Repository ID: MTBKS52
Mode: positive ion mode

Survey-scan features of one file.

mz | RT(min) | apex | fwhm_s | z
543.472 | 17.77 | 1.6e1 | 5 | -
565.557 | 17.78 | 2.7e1 | 3 | -
406.330 | 17.78 | 2.3e1 | 4 | -
549.528 | 17.78 | 2.2e1 | 5 | -
661.500 | 17.78 | 2.1e1 | 3 | -
598.614 | 17.78 | 2.1e1 | 5 | -
554.557 | 17.78 | 4.0e1 | 6 | -
638.657 | 17.78 | 3.7e1 | 6 | -
586.527 | 17.78 | 2.7e1 | 3 | -
678.685 | 17.79 | 3.8e1 | 5 | -
575.524 | 17.79 | 2.3e1 | 4 | -
664.673 | 17.80 | 4.5e1 | 8 | -
665.680 | 17.81 | 4.5e1 | 4 | -
645.642 | 17.81 | 3.1e1 | 5 | -
121.963 | 17.82 | 4.6e1 | 2 | -
224.998 | 17.83 | 3.6e1 | 4 | -
428.819 | 17.83 | 2.9e1 | 4 | -
520.714 | 17.83 | 3.8e1 | 3 | -
124.959 | 17.83 | 3.0e1 | 5 | -
362.799 | 17.85 | 2.2e1 | 3 | -
126.967 | 17.86 | 4.2e1 | 6 | -
516.736 | 17.86 | 3.5e1 | 4 | -
163.989 | 17.86 | 2.4e1 | 2 | -
130.012 | 17.87 | 2.6e1 | 4 | -
596.636 | 17.87 | 1.2e1 | 4 | -
353.840 | 17.88 | 4.3e1 | 4 | -
125.965 | 17.88 | 2.2e1 | 7 | -
255.911 | 17.88 | 1.9e1 | 5 | -
112.517 | 17.88 | 1.8e1 | 5 | -
211.896 | 17.88 | 1.0e1 | 6 | -
581.629 | 17.89 | 8.1e0 | 3 | -
133.930 | 17.89 | 4.5e1 | 3 | -
294.865 | 17.89 | 2.7e1 | 7 | -
117.936 | 17.89 | 2.0e1 | 3 | -
268.897 | 17.89 | 1.6e1 | 4 | -
567.644 | 17.89 | 1.3e1 | 4 | -
129.955 | 17.90 | 2.0e1 | 11 | -
176.972 | 17.90 | 1.8e1 | 4 | -
423.787 | 17.90 | 1.6e1 | 3 | -
379.781 | 17.90 | 1.0e1 | 4 | -
